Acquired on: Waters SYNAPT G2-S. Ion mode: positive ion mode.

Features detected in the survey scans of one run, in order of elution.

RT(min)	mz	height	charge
9.81	273.092	4.9e2	-
9.81	268.848	4.7e2	-
9.81	122.071	1.8e2	-
9.81	333.332	1.3e2	-
9.87	501.371	1.1e3	-
9.87	457.345	7.5e2	-
9.87	413.319	7.1e2	-
9.87	349.268	4.6e2	-
9.87	343.133	3.6e2	-
9.87	201.112	3.3e2	-
9.87	171.062	3.0e2	-
9.87	245.135	2.9e2	-
9.87	338.105	2.7e2	-
9.87	349.180	2.7e2	-
9.87	514.868	2.6e2	-
9.87	141.102	2.0e2	-
9.87	572.827	1.5e2	-
9.95	176.117	4.1e2	-
9.95	447.096	3.9e2	-
9.95	456.834	3.4e2	-
9.95	305.169	2.3e2	-
9.95	167.117	2.1e2	-
10.00	466.315	1.2e3	-
10.00	437.182	1.1e3	-
10.00	175.131	4.1e2	-
10.00	327.097	3.8e2	-
10.00	164.105	3.2e2	-
10.00	165.102	3.2e2	-
10.00	405.169	2.6e2	-
10.00	191.103	2.5e2	-
10.00	203.064	2.0e2	-
10.08	309.203	5.5e2	-
10.08	702.851	2.6e2	-
10.08	289.122	2.0e2	-
10.14	148.086	7.4e2	-
10.14	216.127	5.5e2	-
10.14	284.292	5.3e2	-
10.14	299.108	2.7e2	-
10.14	259.090	2.7e2	-
10.14	153.064	2.6e2	-
10.14	175.033	2.6e2	-
10.14	200.236	2.6e2	-
10.14	150.090	2.5e2	-
10.20	385.231	1.6e3	-
10.20	201.072	1.4e3	-
10.20	157.083	6.5e2	-
10.20	207.109	6.4e2	-
10.20	634.869	4.7e2	-
10.20	414.269	4.0e2	-
10.20	515.391	3.3e2	-
10.20	135.091	3.1e2	-
10.20	173.107	2.4e2	-
10.20	175.122	1.8e2	-
10.20	401.210	1.6e2	-
10.27	430.910	1.5e3	-
10.27	383.310	8.8e2	-
10.27	285.129	4.3e2	-
10.27	427.337	3.8e2	-
10.27	471.363	3.4e2	-
10.27	650.846	3.2e2	-
10.27	758.214	3.1e2	-
10.27	781.140	2.4e2	-
10.27	331.226	2.2e2	-
10.27	277.140	1.8e2	-
10.27	258.897	1.7e2	-
10.27	302.164	1.4e2	-
10.27	323.180	1.4e2	-
10.33	351.096	6.4e2	-
10.33	187.093	5.9e2	-
10.33	216.128	4.8e2	-
10.33	305.153	4.5e2	-
10.33	136.048	3.8e2	-
10.33	177.112	3.6e2	-
10.33	838.831	3.3e2	-
10.33	780.140	3.0e2	-
10.33	221.164	2.7e2	-
10.33	188.117	2.5e2	-
10.33	145.105	2.0e2	-
10.33	214.111	1.8e2	-
10.33	327.247	1.8e2	-
10.33	413.322	1.6e2	-
10.41	566.879	4.1e2	-
10.41	258.279	2.2e2	-
10.41	375.247	2.1e2	-
10.41	231.145	2.0e2	-
10.41	152.081	1.5e2	-
10.47	524.856	1.7e3	-
10.47	242.924	1.3e3	-
10.47	166.083	1.1e3	-
10.47	233.077	8.6e2	-
10.47	368.868	3.4e2	-
10.47	245.136	3.3e2	-
10.47	174.938	2.9e2	-
10.47	134.096	2.7e2	-
10.47	326.376	2.6e2	-
10.47	269.135	2.3e2	-
10.47	192.174	2.2e2	-
10.47	275.163	2.1e2	-
10.47	178.158	1.6e2	-
10.54	362.923	1.6e3	-
10.54	378.897	6.5e2	-
10.54	373.215	4.2e2	-
10.54	199.094	3.9e2	-
10.54	488.867	3.7e2	-
10.54	229.103	3.7e2	-
10.54	221.112	3.1e2	-
10.54	277.102	3.0e2	-
10.54	265.140	2.9e2	-
10.54	779.145	2.7e2	-
10.54	556.858	2.1e2	-
10.54	111.067	2.1e2	-
10.54	127.086	2.1e2	-
10.54	219.109	2.0e2	-
10.54	167.091	1.9e2	-
10.54	290.073	1.9e2	-
10.60	498.894	4.2e2	-
10.60	556.851	3.8e2	-
10.60	259.113	3.5e2	-
10.60	178.133	3.0e2	-
10.60	168.112	2.9e2	-
10.60	325.194	2.5e2	-
10.60	253.140	2.4e2	-
10.60	290.068	2.4e2	-
10.60	329.224	2.3e2	-
10.60	447.899	2.3e2	-
10.60	165.138	2.0e2	-
10.60	102.127	1.9e2	-
10.60	141.065	1.2e2	-
10.66	230.140	9.2e2	-
10.66	315.180	3.5e2	-
10.66	161.106	2.8e2	-
10.66	368.422	1.9e2	-
10.66	370.866	1.6e2	-
10.66	264.928	1.4e2	-
10.73	178.121	3.9e2	-
10.73	771.602	3.3e2	-
10.73	267.117	1.7e2	-
10.79	179.063	1.2e3	-
10.79	252.874	6.1e2	-
10.79	355.284	3.5e2	-
10.79	227.954	2.7e2	-
10.79	289.121	2.5e2	-
10.79	155.153	2.5e2	-
10.79	194.126	1.3e2	-
10.87	236.166	5.6e2	-
10.87	261.144	4.4e2	-
10.87	302.144	2.9e2	-
10.87	289.149	2.9e2	-
10.87	422.879	2.9e2	-
10.87	329.209	2.2e2	-
10.87	180.112	2.1e2	-
10.87	207.123	1.9e2	-
10.93	320.862	5.1e2	-
10.93	446.883	5.0e2	-
10.93	164.142	2.9e2	-
10.93	293.205	2.8e2	-
10.93	166.132	2.4e2	-
10.93	385.293	1.9e2	-
10.93	786.817	1.4e2	-
10.93	845.689	1.2e2	-
11.00	580.421	6.8e2	-
11.00	566.884	6.3e2	-
11.00	624.836	4.0e2	-
11.00	151.122	3.8e2	-
11.00	550.621	2.7e2	-
11.00	310.910	2.6e2	-
11.00	214.149	2.2e2	-
11.00	189.050	2.1e2	-
11.00	281.134	1.9e2	-
11.00	181.094	1.9e2	-
11.00	221.073	1.6e2	-
11.00	214.251	1.6e2	-
11.00	181.107	1.4e2	-
11.06	457.268	1.7e3	-
11.06	218.107	7.4e2	-
11.06	313.159	3.8e2	-
11.06	692.827	3.4e2	-
11.06	624.843	3.0e2	-
11.06	153.101	2.6e2	-
11.06	210.082	2.3e2	-
11.06	243.083	2.3e2	-
11.06	514.866	2.3e2	-
11.06	166.121	2.0e2	-
11.12	262.111	4.4e2	-
11.12	245.134	3.5e2	-
11.12	274.168	3.4e2	-
11.12	174.102	3.2e2	-
11.12	745.590	2.7e2	-
11.12	235.130	2.6e2	-
11.12	184.110	2.4e2	-
11.12	151.096	1.4e2	-
11.12	342.267	1.2e2	-
11.20	137.107	7.1e2	-
11.20	258.898	2.8e2	-
11.20	166.107	2.6e2	-
11.20	302.140	2.3e2	-
11.20	275.161	2.3e2	-
11.20	192.138	2.2e2	-
11.20	191.103	2.1e2	-
11.20	361.232	2.1e2	-
